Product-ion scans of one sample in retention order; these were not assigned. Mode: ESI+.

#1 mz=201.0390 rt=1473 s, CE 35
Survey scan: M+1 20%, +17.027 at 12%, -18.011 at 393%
strong (>30%): 136.9964 155.0070 160.0122 178.0049 178.0226
medium (5-30%): 134.0149 134.9990 136.9589 152.0254 153.0094 154.9693 154.9983 158.0149 176.0254 201.0394
weak (<5%): 57.0706 62.9389 63.0449 74.0856 81.0703 90.9583 116.9887 134.9636 151.9772 152.9740 154.0101 172.9802 173.0088 177.9694 179.0057 183.0286 195.9881 196.0122 196.0336

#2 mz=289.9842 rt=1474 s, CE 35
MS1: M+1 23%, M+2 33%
strong (>30%): 134.9989 153.0096 158.0149 176.0255
medium (5-30%): 117.1142 128.8877 155.9581 210.0107 214.9951 248.9476 266.9576

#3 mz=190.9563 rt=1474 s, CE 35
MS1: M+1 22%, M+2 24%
strong (>30%): 190.9565
weak (<5%): 73.0655 75.0849 154.9360 172.9458

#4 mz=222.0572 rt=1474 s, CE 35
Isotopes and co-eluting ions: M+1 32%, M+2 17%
strong (>30%): 176.0254
medium (5-30%): 158.0149 194.0360 199.0415
weak (<5%): 58.0658 134.9990 153.0094 154.9987 178.0139 181.0309 196.0244 217.0521

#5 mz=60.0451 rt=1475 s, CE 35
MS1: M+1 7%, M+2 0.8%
strong (>30%): 60.0451

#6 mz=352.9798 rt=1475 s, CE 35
strong (>30%): 192.9895 210.9998 216.0058 234.0159
medium (5-30%): 60.0215 64.9188 65.0035 76.0008 83.8697 152.9736 169.1991 239.0215 330.0701

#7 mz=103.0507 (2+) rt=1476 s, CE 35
strong (>30%): 59.0612 80.0351
medium (5-30%): 60.0452 85.0766 100.0249 118.0352
weak (<5%): 50.1255 54.0013 55.9153 56.0655 56.1079 58.1772 58.2726 58.6892 59.2988 59.4348 60.9584 62.9515 71.0298 74.1087 75.9635 76.1917 78.9153 80.5352 82.8880 89.0401 96.8147 117.5414 122.7816 126.0576 140.6228 160.9033 163.8942 173.0689 197.5525 199.5539

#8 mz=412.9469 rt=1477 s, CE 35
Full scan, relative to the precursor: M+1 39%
strong (>30%): 122.1091 195.0862 208.9671 241.8665 252.9784 272.9625 275.9931 290.9600 293.9580
medium (5-30%): 60.0507 62.8881 63.0125 64.0040 65.0438 134.9904 136.1722

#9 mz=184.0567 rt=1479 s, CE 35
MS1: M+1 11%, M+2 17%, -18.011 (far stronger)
strong (>30%): 117.0512 118.0352 135.0616 136.0455 136.9964 137.9973 143.0302 143.0485 155.0069 156.0078 161.0134 161.0407 161.0589 179.0238 179.0511
medium (5-30%): 100.0248 120.0328 138.0433 154.0104 160.0125 178.0230 179.0695
weak (<5%): 119.9869 119.9949 120.0145 135.9997 138.0251 141.0003 153.0093 178.9340 184.0573

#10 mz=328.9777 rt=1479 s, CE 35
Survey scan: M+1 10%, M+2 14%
strong (>30%): 86.9085 100.9892 101.0658 194.9876 218.0034 236.0130 276.9449

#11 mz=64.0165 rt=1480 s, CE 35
strong (>30%): 58.5920 62.0810

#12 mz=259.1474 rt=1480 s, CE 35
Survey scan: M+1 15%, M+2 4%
strong (>30%): 72.0727 76.9029 173.9921 192.0027 194.9779 209.9677 212.9767 212.9886 222.2347 235.9927 236.0150 253.9783
medium (5-30%): 55.9844

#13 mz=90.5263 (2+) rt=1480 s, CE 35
strong (>30%): 56.9656 67.5106 72.0815
medium (5-30%): 60.0451 70.0660 72.0451 76.5159 79.0185 85.5210 88.0237
weak (<5%): 50.0975 50.7381 58.0668 58.5055 73.0849 73.5600 73.6009 73.6125 73.6214 74.9761 76.5790 76.8328 77.9049 120.7828 156.8618 162.5972 168.2870

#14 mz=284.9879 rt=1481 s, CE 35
strong (>30%): 132.9662 150.9765 173.9925 214.9710 218.8017
medium (5-30%): 62.0062 192.0036 192.9894 211.0016

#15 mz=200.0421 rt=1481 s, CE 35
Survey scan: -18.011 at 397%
strong (>30%): 135.9998 150.9765 154.0103 159.0158 177.0264
medium (5-30%): 132.9659 134.0126 134.9991 135.9919 151.9774 153.0097 158.0149 159.0616 168.9870 176.0255 177.0721 194.9870 200.0426
weak (<5%): 64.9665 83.8881 87.9240 95.0497 99.9712 117.9814 117.9896 133.9670 141.0005 152.9741 158.0270 158.9786 173.9923 176.9720 176.9804 176.9888 178.0048 195.0373

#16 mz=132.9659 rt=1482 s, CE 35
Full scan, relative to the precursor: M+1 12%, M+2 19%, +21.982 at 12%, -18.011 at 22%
strong (>30%): 72.0814 88.0221 132.9658
medium (5-30%): 65.0289 128.9789

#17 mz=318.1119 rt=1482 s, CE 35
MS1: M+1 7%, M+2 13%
strong (>30%): 248.0437 290.0904 295.0959 313.1065
medium (5-30%): 201.0074 219.0173 230.0334 254.0331 268.0485 270.0643 272.0437 272.0799 288.0748 318.1122
weak (<5%): 70.0657 95.0194 128.0559 130.0709 132.0505 146.0661 201.0157 220.8015 220.8141 224.9440 234.0283 248.9460 250.9443 254.0710 277.0870 286.0593 293.0824

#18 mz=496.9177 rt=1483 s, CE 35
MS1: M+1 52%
strong (>30%): 248.9469 266.9576
medium (5-30%): 56.0459 63.8974 183.8913 227.0115 341.9333 359.9447

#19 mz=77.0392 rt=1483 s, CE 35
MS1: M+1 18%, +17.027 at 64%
strong (>30%): 51.0238 77.0393
medium (5-30%): 50.0160 53.0394 53.8170 64.8157 66.9401 66.9571 73.2848 74.1503
weak (<5%): 73.4420

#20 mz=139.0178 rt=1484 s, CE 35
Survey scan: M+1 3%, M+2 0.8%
strong (>30%): 56.9656 97.9918 116.0022 134.0126
medium (5-30%): 52.0000 64.9869 83.8794 111.0920 121.1435

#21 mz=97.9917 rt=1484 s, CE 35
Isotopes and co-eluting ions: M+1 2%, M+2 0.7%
strong (>30%): 56.9656
weak (<5%): 74.9760 81.0454 97.9917

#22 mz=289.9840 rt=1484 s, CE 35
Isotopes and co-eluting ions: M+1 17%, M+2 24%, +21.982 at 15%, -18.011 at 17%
strong (>30%): 134.9990 153.0096 158.0148 176.0254 266.9578
medium (5-30%): 193.9907 196.9836 212.0013 214.2668 214.9942 262.2935 268.2407 284.9329

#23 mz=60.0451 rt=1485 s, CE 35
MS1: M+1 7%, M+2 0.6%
strong (>30%): 60.0451

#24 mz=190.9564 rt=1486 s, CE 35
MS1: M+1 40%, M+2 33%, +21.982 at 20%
strong (>30%): 190.9564
weak (<5%): 58.0679 80.0988 121.0999 154.9360 172.9460

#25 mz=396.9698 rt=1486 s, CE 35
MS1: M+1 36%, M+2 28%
strong (>30%): 192.9892 211.0008 216.0051 224.8291 234.0160
medium (5-30%): 64.9051 64.9074 80.1088 239.0213 298.7770 330.0719 380.8492

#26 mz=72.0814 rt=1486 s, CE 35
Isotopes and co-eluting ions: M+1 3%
strong (>30%): 72.0815
medium (5-30%): 55.0551 57.0581
weak (<5%): 56.0502

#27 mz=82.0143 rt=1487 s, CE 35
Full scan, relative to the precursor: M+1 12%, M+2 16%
strong (>30%): 71.0298
medium (5-30%): 80.0350
weak (<5%): 56.9656 58.9985 62.0245 77.0090 82.0144

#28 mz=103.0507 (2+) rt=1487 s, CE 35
strong (>30%): 59.0612 80.0350
medium (5-30%): 58.0659 60.0451 80.5353 85.0766 100.0247 118.0351
weak (<5%): 54.8499 55.2884 55.8993 57.2911 62.0607 66.7565 71.0297 73.7678 73.8025 76.7487 89.0402 97.0079 100.7946 106.4290 107.7511 108.8463 127.9066 162.4975 162.8320 179.9863 191.9340 206.5224

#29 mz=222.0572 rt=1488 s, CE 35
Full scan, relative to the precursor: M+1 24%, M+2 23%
strong (>30%): 176.0254
medium (5-30%): 158.0147 194.0360 199.0415
weak (<5%): 134.9989 140.0048 153.0096 178.0139 181.0314 195.9410 196.0249 217.0517 220.2793

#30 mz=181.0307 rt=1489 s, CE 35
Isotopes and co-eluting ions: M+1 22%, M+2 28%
strong (>30%): 134.9989 153.0094 158.0149 176.0254
medium (5-30%): 116.9887
weak (<5%): 98.9782 137.0031 155.0136

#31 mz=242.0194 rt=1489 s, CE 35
strong (>30%): 195.9878 213.9986 218.9668 219.0039 237.0149
medium (5-30%): 133.9670 150.9764 151.9771 174.9936 176.0256 192.9893 193.9897 194.9866 210.9997 212.0008 212.9978 216.0053 218.0031 219.0313 219.0499 223.1821 223.1924 234.0159 236.9666
weak (<5%): 65.0947 141.0725 175.0411

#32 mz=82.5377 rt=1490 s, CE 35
strong (>30%): 71.0298
medium (5-30%): 80.0350
weak (<5%): 62.0246

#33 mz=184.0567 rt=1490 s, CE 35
strong (>30%): 117.0512 118.0352 135.0615 136.0455 137.9973 155.0069 156.0078 161.0408 161.0590 179.0238 179.0512
medium (5-30%): 100.0248 120.0326 136.9964 138.0432 143.0302 143.0485 160.0126 161.0133 178.0226 179.0693
weak (<5%): 82.0145 99.0408 119.9874 120.0145 128.9525 134.9993 135.9994 138.0246 141.0506 153.0094 154.0105 159.0610 177.0259 178.9343 184.0565

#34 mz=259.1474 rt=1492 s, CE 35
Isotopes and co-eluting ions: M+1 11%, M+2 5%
strong (>30%): 68.0709 131.8694 165.8458 173.9924 191.9570 192.0027 209.9678 212.9762 212.9884 222.1234 222.1338 224.7672 230.1139 234.9541 235.9931 236.0147 236.9969 253.9791

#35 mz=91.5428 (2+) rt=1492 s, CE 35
strong (>30%): 80.0350 100.0248 118.0352
medium (5-30%): 73.5131 73.5355 73.5441 80.5354 82.0144 91.5430 101.0254 119.0360
weak (<5%): 55.3193 55.7455 56.6657 73.0847 73.5013 82.6777 85.9067 86.1530 87.3604 89.0401 96.6850 104.6749 110.4264 114.0880 127.7672 128.7871 151.4145

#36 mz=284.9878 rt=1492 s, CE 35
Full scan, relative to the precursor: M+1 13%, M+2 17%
strong (>30%): 132.9659 150.9764 173.9922 192.9893 211.0003 214.9713
medium (5-30%): 272.7285

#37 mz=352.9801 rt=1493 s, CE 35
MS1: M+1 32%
strong (>30%): 192.9895 210.9998 216.0049 234.0160
medium (5-30%): 56.0370 56.0749 66.9262 74.0188 75.0549 130.9479 218.8447 226.9897 239.0216 266.0435 305.2836 330.0703 348.0809

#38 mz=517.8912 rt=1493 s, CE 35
strong (>30%): 60.0372 76.9248 76.9965 137.0547 197.9229 205.8546 219.1271 219.1396 222.8903 266.9570 428.9653

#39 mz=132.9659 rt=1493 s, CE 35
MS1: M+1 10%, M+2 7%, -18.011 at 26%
strong (>30%): 72.0815 85.0402 87.0558 105.0703 115.8979 131.0098 132.9658

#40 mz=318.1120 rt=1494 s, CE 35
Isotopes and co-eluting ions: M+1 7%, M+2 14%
strong (>30%): 248.0438 290.0906 295.0960 313.1067
medium (5-30%): 201.0069 219.0173 230.0334 254.0334 268.0493 270.0647 272.0434 272.0799 286.0596 288.0750
weak (<5%): 77.0091 128.0561 146.0665 206.9343 222.2614 224.9452 234.0290 236.0237 259.1302 266.9579 272.2622 293.0816 318.1129

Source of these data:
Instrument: Q Exactive
Study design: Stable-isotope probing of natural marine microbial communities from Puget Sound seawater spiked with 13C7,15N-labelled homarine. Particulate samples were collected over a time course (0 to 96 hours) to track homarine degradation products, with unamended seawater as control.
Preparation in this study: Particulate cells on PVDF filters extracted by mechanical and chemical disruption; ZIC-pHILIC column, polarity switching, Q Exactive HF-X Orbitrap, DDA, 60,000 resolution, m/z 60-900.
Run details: material: standard mix of compounds in water; method: HILIC positive mode DDA; run type: standard; chromatography: HILIC; SeQuant ZIC- pHILIC (150 x 2.1mm,5um)
Project: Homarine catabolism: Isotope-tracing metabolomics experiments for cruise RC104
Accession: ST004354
